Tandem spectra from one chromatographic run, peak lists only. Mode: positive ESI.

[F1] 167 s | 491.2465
<peaks>
217.134  1.00
376.169  0.88
245.130  0.58
263.144  0.47
201.109  0.32
70.067  0.22
229.108  0.22
360.191  0.16
120.085  0.16
181.103  0.15
329.181  0.14
230.108  0.14
328.167  0.13
377.178  0.12
</peaks>

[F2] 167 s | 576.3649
<peaks>
211.145  1.00
251.152  0.70
183.153  0.65
223.158  0.57
326.213  0.32
110.073  0.31
178.136  0.25
252.153  0.24
234.128  0.20
330.188  0.15
212.144  0.12
462.286  0.12
340.143  0.11
348.208  0.11
</peaks>

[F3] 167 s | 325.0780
<peaks>
190.035  1.00
172.043  0.68
146.027  0.32
180.051  0.25
144.058  0.11
206.037  0.10
120.054  0.10
192.101  0.10
137.001  0.10
192.034  0.10
163.036  0.09
233.154  0.09
294.024  0.09
216.986  0.08
</peaks>

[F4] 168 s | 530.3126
<peaks>
229.157  1.00
155.085  0.38
383.227  0.18
230.159  0.17
120.084  0.17
127.088  0.14
286.179  0.11
284.138  0.09
302.156  0.08
217.136  0.07
269.154  0.07
384.241  0.07
399.194  0.06
274.152  0.06
</peaks>

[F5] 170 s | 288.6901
<peaks>
110.076  1.00
178.136  0.80
223.159  0.59
251.155  0.18
116.072  0.17
179.142  0.13
224.168  0.11
286.175  0.08
70.067  0.07
188.094  0.07
255.118  0.06
159.064  0.06
135.076  0.05
239.138  0.05
</peaks>

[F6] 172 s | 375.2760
<peaks>
158.120  1.00
83.051  0.39
116.106  0.35
98.097  0.33
186.150  0.12
156.141  0.11
174.145  0.11
87.046  0.11
159.123  0.10
72.081  0.10
300.221  0.08
114.093  0.07
117.078  0.07
337.234  0.07
</peaks>

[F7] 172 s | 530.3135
<peaks>
229.158  1.00
155.085  0.29
127.089  0.11
230.160  0.08
284.144  0.07
217.136  0.06
302.152  0.05
286.178  0.03
</peaks>

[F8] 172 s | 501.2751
<peaks>
230.115  1.00
337.228  0.37
183.150  0.30
213.087  0.29
252.136  0.20
155.084  0.19
136.078  0.15
261.125  0.14
204.139  0.14
217.139  0.14
240.171  0.14
365.217  0.13
245.133  0.13
231.117  0.13
</peaks>

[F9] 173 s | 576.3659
<peaks>
251.154  1.00
223.157  0.75
211.147  0.68
326.205  0.65
183.149  0.26
224.158  0.21
245.121  0.21
110.074  0.16
433.274  0.14
178.137  0.14
229.159  0.14
252.155  0.13
116.078  0.11
207.139  0.10
</peaks>

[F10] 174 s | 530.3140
<peaks>
229.157  1.00
155.082  0.30
127.089  0.16
230.160  0.09
284.142  0.07
302.150  0.05
183.151  0.04
217.135  0.04
274.157  0.04
70.067  0.04
</peaks>

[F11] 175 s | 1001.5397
<peaks>
230.115  1.00
365.227  0.56
337.224  0.55
594.317  0.55
252.132  0.34
233.133  0.26
183.144  0.25
366.216  0.20
211.139  0.19
744.424  0.17
245.132  0.17
261.130  0.16
329.186  0.16
408.182  0.16
</peaks>

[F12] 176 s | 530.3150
<peaks>
229.157  1.00
155.084  0.26
127.089  0.22
230.159  0.11
274.155  0.05
284.142  0.05
70.067  0.05
120.083  0.05
302.153  0.05
183.149  0.04
156.084  0.04
217.137  0.03
245.131  0.03
</peaks>

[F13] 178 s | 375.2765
<peaks>
158.119  1.00
83.051  0.61
116.106  0.31
98.098  0.13
72.083  0.12
81.069  0.09
88.076  0.07
186.141  0.06
182.150  0.06
159.123  0.05
318.219  0.05
172.136  0.04
123.122  0.04
287.211  0.04
</peaks>

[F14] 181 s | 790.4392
<peaks>
383.230  1.00
229.154  0.49
261.128  0.32
286.179  0.27
233.129  0.25
384.232  0.24
155.082  0.23
245.127  0.18
217.134  0.16
530.304  0.14
136.077  0.13
362.185  0.11
408.184  0.09
627.354  0.09
</peaks>

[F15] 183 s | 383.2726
<peaks>
304.215  1.00
174.151  0.66
83.051  0.46
224.094  0.33
186.146  0.31
123.079  0.30
346.230  0.29
318.223  0.26
181.114  0.22
133.105  0.21
156.135  0.21
165.134  0.21
113.067  0.20
202.114  0.20
</peaks>

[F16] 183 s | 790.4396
<peaks>
383.231  1.00
229.158  0.55
286.174  0.32
155.084  0.23
384.233  0.20
233.130  0.18
261.130  0.14
120.084  0.11
530.297  0.11
230.154  0.07
136.079  0.06
362.181  0.06
365.224  0.06
408.188  0.06
</peaks>

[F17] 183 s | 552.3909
<peaks>
229.158  1.00
211.146  0.33
183.152  0.29
230.160  0.16
324.229  0.15
184.157  0.14
212.149  0.11
70.066  0.08
86.101  0.07
422.284  0.06
352.191  0.05
239.088  0.05
340.190  0.04
126.057  0.04
</peaks>

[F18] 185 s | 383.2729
<peaks>
83.052  1.00
304.208  0.79
198.189  0.50
300.212  0.50
133.104  0.43
340.256  0.43
346.221  0.35
348.671  0.35
159.120  0.32
141.132  0.29
121.120  0.28
224.161  0.28
348.255  0.26
161.137  0.26
</peaks>

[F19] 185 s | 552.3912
<peaks>
229.157  1.00
211.145  0.66
183.154  0.40
230.158  0.20
212.146  0.13
324.224  0.10
70.062  0.09
342.240  0.08
114.092  0.05
306.221  0.05
287.849  0.04
550.472  0.04
358.137  0.04
227.177  0.03
</peaks>

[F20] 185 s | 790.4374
<peaks>
383.232  1.00
229.157  0.56
261.125  0.19
233.135  0.16
384.236  0.15
286.182  0.14
230.158  0.14
530.289  0.12
217.135  0.11
136.081  0.09
155.084  0.09
120.089  0.08
562.265  0.08
234.137  0.08
</peaks>

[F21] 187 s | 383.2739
<peaks>
83.049  1.00
304.214  0.53
113.060  0.45
186.145  0.37
318.219  0.34
123.119  0.29
174.152  0.27
246.177  0.27
158.157  0.26
300.223  0.26
346.224  0.26
95.085  0.25
172.172  0.25
256.192  0.25
</peaks>

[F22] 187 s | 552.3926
<peaks>
229.156  1.00
211.146  0.65
183.152  0.34
324.230  0.25
230.162  0.14
70.064  0.07
204.104  0.06
212.153  0.05
342.240  0.05
306.217  0.05
390.476  0.05
202.096  0.05
257.127  0.05
303.154  0.05
</peaks>

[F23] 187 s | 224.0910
<peaks>
179.063  1.00
207.060  0.34
197.074  0.10
180.063  0.09
152.053  0.08
208.063  0.07
181.078  0.05
171.058  0.03
170.065  0.03
</peaks>

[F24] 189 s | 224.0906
<peaks>
179.062  1.00
207.059  0.23
180.067  0.20
181.078  0.10
197.072  0.07
224.089  0.06
152.049  0.05
208.065  0.05
171.057  0.05
153.045  0.05
</peaks>

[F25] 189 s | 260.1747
<peaks>
159.072  1.00
175.064  0.52
186.087  0.34
172.079  0.32
162.058  0.28
147.066  0.22
176.069  0.20
118.062  0.16
132.041  0.16
177.038  0.16
181.810  0.14
158.078  0.13
242.193  0.13
188.067  0.12
</peaks>

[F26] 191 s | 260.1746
<peaks>
159.071  1.00
175.063  0.86
186.088  0.52
176.074  0.49
146.062  0.44
172.077  0.41
188.073  0.29
161.049  0.27
116.048  0.25
198.084  0.25
158.061  0.24
200.099  0.22
170.027  0.22
189.075  0.18
</peaks>

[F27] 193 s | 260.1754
<peaks>
159.070  1.00
175.068  0.89
186.091  0.66
158.063  0.40
172.080  0.40
160.070  0.39
200.101  0.39
184.077  0.35
173.076  0.34
198.091  0.30
242.157  0.29
162.061  0.26
143.095  0.25
205.061  0.25
</peaks>

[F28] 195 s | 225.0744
<peaks>
179.062  1.00
207.057  0.38
197.073  0.18
180.067  0.14
152.050  0.10
131.046  0.07
97.965  0.05
117.059  0.04
178.027  0.04
102.038  0.04
149.042  0.04
153.052  0.04
171.063  0.04
208.038  0.04
</peaks>

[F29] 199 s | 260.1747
<peaks>
159.070  1.00
175.067  0.59
186.094  0.51
147.070  0.40
188.069  0.38
172.072  0.36
133.053  0.20
158.062  0.16
160.077  0.16
200.111  0.16
177.063  0.14
187.096  0.13
258.148  0.12
189.072  0.12
</peaks>

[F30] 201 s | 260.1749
<peaks>
159.069  1.00
175.064  0.75
162.054  0.52
258.150  0.34
147.072  0.33
172.074  0.28
188.070  0.23
160.073  0.20
189.074  0.19
176.074  0.16
163.057  0.15
212.106  0.13
117.052  0.12
200.098  0.12
</peaks>

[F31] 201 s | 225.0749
<peaks>
179.061  1.00
207.059  0.28
152.052  0.20
180.066  0.12
208.060  0.10
181.073  0.07
153.044  0.07
197.073  0.04
94.062  0.04
128.050  0.04
170.060  0.03
79.056  0.03
</peaks>

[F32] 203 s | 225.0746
<peaks>
179.063  1.00
207.059  0.22
180.064  0.19
152.053  0.12
197.073  0.10
153.050  0.06
171.062  0.05
159.070  0.05
130.041  0.04
</peaks>

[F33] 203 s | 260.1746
<peaks>
159.072  1.00
175.065  0.73
186.094  0.47
172.077  0.42
158.061  0.23
147.070  0.21
162.056  0.18
188.080  0.18
160.069  0.12
242.153  0.11
130.061  0.10
146.061  0.10
133.061  0.08
184.077  0.08
</peaks>

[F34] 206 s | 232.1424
<peaks>
159.070  1.00
186.089  0.49
172.082  0.30
160.076  0.21
162.063  0.17
175.067  0.16
187.099  0.14
158.061  0.14
230.166  0.13
177.089  0.11
120.047  0.11
202.160  0.10
174.093  0.09
121.094  0.08
</peaks>

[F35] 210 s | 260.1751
<peaks>
175.062  1.00
159.068  0.97
186.095  0.50
172.075  0.50
162.058  0.32
146.067  0.30
158.062  0.28
147.069  0.27
173.082  0.25
176.066  0.22
242.153  0.15
144.046  0.12
187.101  0.12
189.074  0.11
</peaks>

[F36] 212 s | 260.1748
<peaks>
175.064  1.00
159.070  0.97
146.060  0.26
162.053  0.23
172.075  0.18
186.092  0.17
188.074  0.16
144.047  0.13
147.072  0.13
160.072  0.11
184.078  0.10
187.072  0.10
130.063  0.08
161.072  0.07
</peaks>

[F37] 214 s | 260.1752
<peaks>
175.064  1.00
159.070  0.62
158.060  0.41
188.073  0.28
186.087  0.27
172.077  0.23
176.067  0.22
162.055  0.20
184.076  0.18
174.065  0.13
258.154  0.10
200.107  0.10
117.059  0.09
160.081  0.09
</peaks>

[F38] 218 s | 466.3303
<peaks>
412.284  1.00
337.258  0.72
227.148  0.36
213.165  0.36
158.085  0.31
338.260  0.28
209.135  0.27
159.117  0.24
319.244  0.24
295.245  0.20
199.144  0.20
223.153  0.20
413.285  0.20
211.148  0.17
</peaks>

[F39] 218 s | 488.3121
<peaks>
261.108  1.00
98.022  0.76
262.108  0.73
424.233  0.71
470.291  0.71
269.203  0.64
339.249  0.62
413.256  0.62
260.154  0.60
289.126  0.60
255.209  0.58
452.269  0.56
261.180  0.53
250.173  0.51
</peaks>

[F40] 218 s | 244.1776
<peaks>
159.071  1.00
185.086  0.51
186.081  0.26
158.056  0.17
173.084  0.16
160.070  0.14
176.067  0.13
172.077  0.13
130.056  0.12
146.069  0.11
151.048  0.11
212.149  0.11
242.158  0.11
95.048  0.08
</peaks>

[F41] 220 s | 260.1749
<peaks>
175.063  1.00
186.090  0.75
159.069  0.64
147.070  0.28
162.061  0.27
188.076  0.26
172.075  0.24
184.078  0.22
146.062  0.19
189.078  0.19
158.062  0.15
176.068  0.10
160.079  0.10
185.088  0.09
</peaks>

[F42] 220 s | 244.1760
<peaks>
244.176  1.00
159.070  0.40
242.155  0.23
172.080  0.18
160.072  0.15
147.068  0.12
184.080  0.11
120.841  0.09
186.058  0.09
174.059  0.09
175.063  0.09
185.088  0.07
168.079  0.07
146.065  0.07
</peaks>

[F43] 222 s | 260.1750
<peaks>
175.063  1.00
159.068  0.61
186.092  0.33
172.074  0.28
176.071  0.26
147.069  0.20
198.092  0.19
162.057  0.17
160.072  0.16
146.060  0.15
158.059  0.14
184.074  0.14
188.073  0.14
258.156  0.11
</peaks>

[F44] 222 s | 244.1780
<peaks>
159.067  1.00
184.077  0.27
172.081  0.24
242.159  0.17
186.089  0.16
185.085  0.14
160.073  0.11
173.082  0.10
198.120  0.10
116.048  0.10
175.067  0.08
176.072  0.07
188.077  0.07
158.061  0.07
</peaks>

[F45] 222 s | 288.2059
<peaks>
159.069  1.00
286.181  0.97
270.188  0.95
162.060  0.48
240.144  0.47
198.094  0.44
184.077  0.42
172.075  0.30
186.096  0.29
167.081  0.23
171.084  0.21
158.064  0.21
196.071  0.20
175.064  0.19
</peaks>

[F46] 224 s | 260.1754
<peaks>
159.069  1.00
175.063  0.64
186.093  0.35
172.076  0.21
162.057  0.21
158.062  0.18
188.075  0.18
147.067  0.18
146.062  0.15
176.069  0.14
198.093  0.13
160.071  0.09
184.079  0.08
163.059  0.07
</peaks>

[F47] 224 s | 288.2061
<peaks>
286.185  1.00
198.093  0.43
159.071  0.41
172.075  0.30
183.070  0.28
186.061  0.27
270.185  0.21
184.075  0.18
175.064  0.16
185.094  0.15
160.070  0.14
240.144  0.13
226.124  0.12
170.060  0.10
</peaks>

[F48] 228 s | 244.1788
<peaks>
159.069  1.00
172.078  0.64
242.156  0.48
184.075  0.15
192.066  0.11
146.061  0.09
186.084  0.08
231.133  0.08
174.056  0.08
199.063  0.08
160.075  0.07
173.090  0.07
133.038  0.07
107.888  0.06
</peaks>

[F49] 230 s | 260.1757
<peaks>
159.070  1.00
175.064  0.41
186.092  0.33
172.076  0.21
162.056  0.19
158.062  0.14
176.070  0.12
147.070  0.11
188.073  0.10
160.073  0.10
146.063  0.08
184.077  0.08
187.091  0.06
173.087  0.05
</peaks>

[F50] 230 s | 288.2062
<peaks>
270.188  1.00
159.069  0.45
286.178  0.43
271.186  0.34
172.076  0.18
184.075  0.18
175.059  0.15
198.093  0.14
188.069  0.14
186.081  0.14
160.078  0.13
158.064  0.11
226.121  0.10
247.126  0.09
</peaks>

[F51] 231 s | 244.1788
<peaks>
159.069  1.00
172.078  0.60
242.161  0.39
175.058  0.28
173.084  0.19
158.066  0.17
185.089  0.17
184.079  0.16
160.076  0.14
170.060  0.14
186.089  0.13
200.096  0.12
123.122  0.10
146.061  0.10
</peaks>

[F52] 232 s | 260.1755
<peaks>
159.070  1.00
175.064  0.65
186.091  0.45
172.078  0.36
158.061  0.30
184.076  0.22
162.057  0.22
198.094  0.18
160.072  0.17
147.068  0.13
188.073  0.12
258.152  0.12
146.060  0.10
183.069  0.10
</peaks>

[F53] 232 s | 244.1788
<peaks>
159.070  1.00
175.064  0.18
184.074  0.18
172.078  0.16
185.084  0.16
242.152  0.13
158.058  0.12
188.072  0.07
198.093  0.07
186.061  0.06
160.077  0.06
174.098  0.06
168.087  0.05
173.079  0.05
</peaks>

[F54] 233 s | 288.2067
<peaks>
159.068  1.00
286.182  0.82
184.080  0.55
198.096  0.39
175.065  0.33
199.091  0.32
270.186  0.29
172.080  0.29
200.098  0.18
185.078  0.17
212.103  0.15
226.121  0.15
186.085  0.15
147.065  0.14
</peaks>

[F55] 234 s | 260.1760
<peaks>
159.069  1.00
175.064  0.91
172.078  0.37
186.091  0.36
162.057  0.29
147.070  0.20
198.091  0.19
188.072  0.18
176.070  0.17
158.063  0.16
146.061  0.14
258.151  0.13
184.077  0.13
130.069  0.13
</peaks>

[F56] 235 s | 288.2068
<peaks>
286.179  1.00
198.090  0.58
184.076  0.56
175.065  0.50
159.068  0.39
162.054  0.23
160.075  0.19
214.120  0.17
199.098  0.14
226.125  0.13
183.070  0.13
186.066  0.13
189.077  0.13
174.055  0.12
</peaks>

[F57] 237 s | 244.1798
<peaks>
159.069  1.00
172.078  0.32
242.154  0.16
184.076  0.13
160.072  0.12
173.084  0.06
185.080  0.04
186.069  0.04
175.056  0.03
</peaks>

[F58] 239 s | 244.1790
<peaks>
159.070  1.00
172.079  0.20
160.074  0.10
173.081  0.07
130.067  0.06
146.061  0.04
131.074  0.04
185.082  0.03
</peaks>

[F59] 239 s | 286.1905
<peaks>
198.094  1.00
184.076  0.89
159.067  0.78
175.060  0.56
160.078  0.49
176.065  0.46
146.061  0.46
185.084  0.44
158.066  0.36
172.073  0.33
188.075  0.32
183.066  0.31
199.097  0.31
129.074  0.24
</peaks>

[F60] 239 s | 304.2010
<peaks>
286.181  1.00
159.071  0.54
287.184  0.38
184.080  0.24
198.096  0.19
172.079  0.12
162.058  0.12
186.053  0.12
176.073  0.09
216.095  0.09
158.061  0.08
188.072  0.08
183.064  0.07
199.093  0.06
</peaks>

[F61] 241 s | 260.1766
<peaks>
159.071  1.00
175.065  0.33
186.094  0.32
172.078  0.26
162.057  0.19
158.063  0.14
147.071  0.09
160.074  0.08
176.069  0.08
173.083  0.07
146.062  0.06
187.095  0.06
188.074  0.06
130.069  0.03
</peaks>

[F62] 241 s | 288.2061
<peaks>
286.182  1.00
175.066  0.59
159.071  0.56
184.078  0.52
186.061  0.35
162.056  0.23
172.076  0.23
199.098  0.20
158.059  0.18
185.088  0.14
187.099  0.12
176.073  0.11
174.057  0.11
147.067  0.11
</peaks>

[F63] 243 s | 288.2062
<peaks>
286.180  1.00
159.072  0.69
162.058  0.31
188.069  0.29
199.091  0.26
175.063  0.25
184.076  0.23
198.098  0.22
186.082  0.21
183.065  0.18
172.074  0.17
158.063  0.14
146.057  0.13
147.064  0.12
</peaks>

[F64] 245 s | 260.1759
<peaks>
175.064  1.00
159.070  0.26
147.070  0.19
188.073  0.18
146.062  0.13
176.069  0.11
172.079  0.10
186.090  0.08
162.057  0.06
189.080  0.06
158.061  0.05
160.071  0.05
258.171  0.04
133.054  0.03
</peaks>

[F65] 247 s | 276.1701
<peaks>
274.185  1.00
175.063  0.65
159.070  0.38
176.066  0.20
186.085  0.18
188.075  0.16
160.070  0.15
202.083  0.15
162.060  0.12
273.207  0.08
200.113  0.07
216.104  0.07
256.167  0.06
89.062  0.06
</peaks>

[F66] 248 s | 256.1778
<peaks>
186.055  1.00
175.064  0.67
159.072  0.44
200.071  0.24
188.075  0.24
147.070  0.22
146.063  0.19
172.075  0.18
184.077  0.16
212.103  0.15
185.082  0.14
104.050  0.13
198.093  0.12
201.082  0.12
</peaks>

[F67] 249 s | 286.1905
<peaks>
198.094  1.00
159.069  0.97
184.079  0.93
175.063  0.68
172.080  0.55
162.055  0.46
186.063  0.46
188.071  0.34
158.063  0.31
199.096  0.29
270.185  0.22
185.084  0.19
183.070  0.18
240.143  0.17
</peaks>

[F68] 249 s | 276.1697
<peaks>
274.182  1.00
175.064  0.77
273.201  0.24
188.070  0.21
176.069  0.18
172.083  0.17
202.089  0.14
147.068  0.12
214.150  0.11
189.080  0.10
158.066  0.10
159.075  0.09
160.070  0.09
173.082  0.08
</peaks>

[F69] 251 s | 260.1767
<peaks>
175.066  1.00
147.070  0.17
188.074  0.16
146.063  0.13
176.070  0.08
189.079  0.04
</peaks>

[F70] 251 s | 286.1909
<peaks>
159.071  1.00
198.097  0.83
184.076  0.81
175.062  0.43
172.081  0.30
183.069  0.30
186.062  0.29
240.145  0.23
158.062  0.22
162.057  0.22
185.084  0.20
199.099  0.20
146.060  0.19
188.078  0.13
</peaks>

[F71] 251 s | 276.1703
<peaks>
274.183  1.00
175.064  0.74
202.087  0.30
147.070  0.26
188.073  0.23
159.068  0.15
160.077  0.14
176.069  0.14
186.092  0.14
49.968  0.09
158.064  0.09
173.085  0.08
174.065  0.08
190.075  0.07
</peaks>

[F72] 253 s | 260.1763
<peaks>
175.065  1.00
147.069  0.21
188.072  0.18
146.062  0.17
176.068  0.12
189.077  0.06
186.056  0.04
</peaks>

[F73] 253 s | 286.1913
<peaks>
198.095  1.00
184.076  0.79
159.068  0.66
186.062  0.40
185.082  0.34
175.062  0.33
172.078  0.32
199.097  0.22
162.058  0.21
183.072  0.20
212.108  0.20
146.063  0.19
176.072  0.17
158.064  0.16
</peaks>

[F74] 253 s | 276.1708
<peaks>
274.185  1.00
175.064  0.65
188.075  0.21
159.071  0.19
176.065  0.14
273.195  0.10
146.061  0.10
186.089  0.09
160.077  0.08
174.062  0.07
230.119  0.06
147.067  0.06
187.099  0.05
216.106  0.05
</peaks>

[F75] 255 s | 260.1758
<peaks>
175.065  1.00
147.068  0.21
146.062  0.16
188.072  0.16
176.069  0.13
258.181  0.10
189.079  0.06
186.061  0.05
159.070  0.04
172.078  0.04
177.072  0.03
133.054  0.03
202.088  0.03
</peaks>

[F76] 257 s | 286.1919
<peaks>
198.094  1.00
184.077  0.99
159.070  0.61
172.079  0.36
175.063  0.35
158.061  0.31
183.072  0.23
162.057  0.22
185.086  0.22
199.097  0.21
146.064  0.14
212.108  0.14
174.056  0.14
200.077  0.12
</peaks>

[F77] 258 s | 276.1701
<peaks>
274.183  1.00
175.064  0.81
159.069  0.25
188.074  0.21
202.091  0.18
186.093  0.14
147.067  0.11
176.069  0.10
158.061  0.10
162.058  0.07
273.205  0.07
178.050  0.06
172.079  0.06
160.074  0.06
</peaks>

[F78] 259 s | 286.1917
<peaks>
159.069  1.00
184.078  0.81
198.093  0.78
172.077  0.40
162.056  0.35
175.065  0.25
183.070  0.23
186.082  0.21
185.082  0.20
158.063  0.20
199.098  0.20
284.201  0.19
188.074  0.12
240.146  0.11
</peaks>

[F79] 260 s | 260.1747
<peaks>
175.064  1.00
186.057  0.91
258.153  0.57
146.062  0.31
147.067  0.26
176.067  0.24
188.071  0.22
187.061  0.18
200.071  0.13
174.056  0.12
202.086  0.05
189.078  0.05
159.066  0.05
214.085  0.05
</peaks>

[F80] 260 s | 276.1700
<peaks>
274.183  1.00
175.065  0.81
276.168  0.25
159.071  0.24
186.091  0.22
146.062  0.19
202.089  0.18
188.071  0.18
176.072  0.16
273.203  0.15
147.069  0.12
158.062  0.09
173.080  0.08
189.075  0.08
</peaks>

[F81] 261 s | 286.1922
<peaks>
159.070  1.00
184.077  0.68
198.095  0.56
172.076  0.44
175.065  0.39
186.086  0.38
162.058  0.32
185.082  0.25
158.061  0.22
183.070  0.20
188.075  0.17
173.084  0.15
174.060  0.14
199.100  0.14
</peaks>

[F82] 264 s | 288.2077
<peaks>
159.070  1.00
286.181  0.67
198.092  0.34
184.076  0.33
172.077  0.30
175.065  0.27
162.056  0.23
186.089  0.22
158.063  0.17
183.068  0.16
160.074  0.13
185.081  0.09
176.070  0.08
146.062  0.08
</peaks>

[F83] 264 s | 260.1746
<peaks>
175.063  1.00
186.056  0.53
258.152  0.33
176.069  0.17
146.064  0.15
147.068  0.13
189.077  0.12
188.072  0.10
187.063  0.07
200.080  0.06
159.073  0.04
154.055  0.04
190.078  0.04
177.079  0.04
</peaks>

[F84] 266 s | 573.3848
<peaks>
286.183  1.00
288.197  0.34
287.184  0.18
289.195  0.11
436.961  0.06
146.059  0.03
258.160  0.03
84.965  0.03
226.112  0.03
</peaks>

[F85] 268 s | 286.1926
<peaks>
198.093  1.00
159.070  0.98
184.077  0.78
172.078  0.39
162.058  0.26
175.064  0.23
158.062  0.23
183.070  0.22
186.083  0.22
185.083  0.17
199.097  0.16
226.123  0.14
212.109  0.13
146.062  0.13
</peaks>

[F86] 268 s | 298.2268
<peaks>
172.076  1.00
159.068  0.83
186.068  0.23
160.072  0.23
198.093  0.22
296.209  0.17
228.148  0.17
144.042  0.15
174.090  0.15
173.088  0.14
251.941  0.14
178.056  0.12
185.082  0.12
175.058  0.12
</peaks>

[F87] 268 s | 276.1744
<peaks>
274.183  1.00
175.065  0.38
188.073  0.06
273.209  0.04
147.071  0.04
160.073  0.03
</peaks>

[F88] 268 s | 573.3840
<peaks>
286.180  1.00
288.198  0.40
287.184  0.17
289.194  0.10
198.091  0.03
521.871  0.03
244.171  0.03
</peaks>

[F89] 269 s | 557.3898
<peaks>
286.181  1.00
272.203  0.94
270.191  0.87
288.199  0.61
287.186  0.40
271.194  0.23
284.205  0.22
364.266  0.12
419.277  0.08
179.044  0.08
184.074  0.08
346.188  0.08
162.052  0.07
310.163  0.07
</peaks>

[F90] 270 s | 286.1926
<peaks>
159.070  1.00
198.093  0.67
184.078  0.54
172.079  0.40
175.065  0.29
186.084  0.27
158.062  0.25
162.057  0.21
185.085  0.20
199.097  0.15
183.071  0.14
173.084  0.11
188.072  0.10
174.059  0.10
</peaks>

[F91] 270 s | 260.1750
<peaks>
175.065  1.00
147.069  0.29
146.062  0.27
186.057  0.25
176.073  0.17
188.075  0.11
148.076  0.07
152.171  0.05
129.062  0.05
191.096  0.05
229.035  0.05
134.099  0.04
201.078  0.04
172.077  0.04
</peaks>

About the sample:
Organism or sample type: Pseudomonas aeruginosa
Mass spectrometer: microTOF LC
Preparation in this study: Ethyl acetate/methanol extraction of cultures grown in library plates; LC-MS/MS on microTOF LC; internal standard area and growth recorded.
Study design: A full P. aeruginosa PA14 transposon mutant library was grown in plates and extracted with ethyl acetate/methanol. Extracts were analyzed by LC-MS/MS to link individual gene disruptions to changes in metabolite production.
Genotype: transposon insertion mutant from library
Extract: ethyl acetate/methanol
Strain: PA14
Dataset: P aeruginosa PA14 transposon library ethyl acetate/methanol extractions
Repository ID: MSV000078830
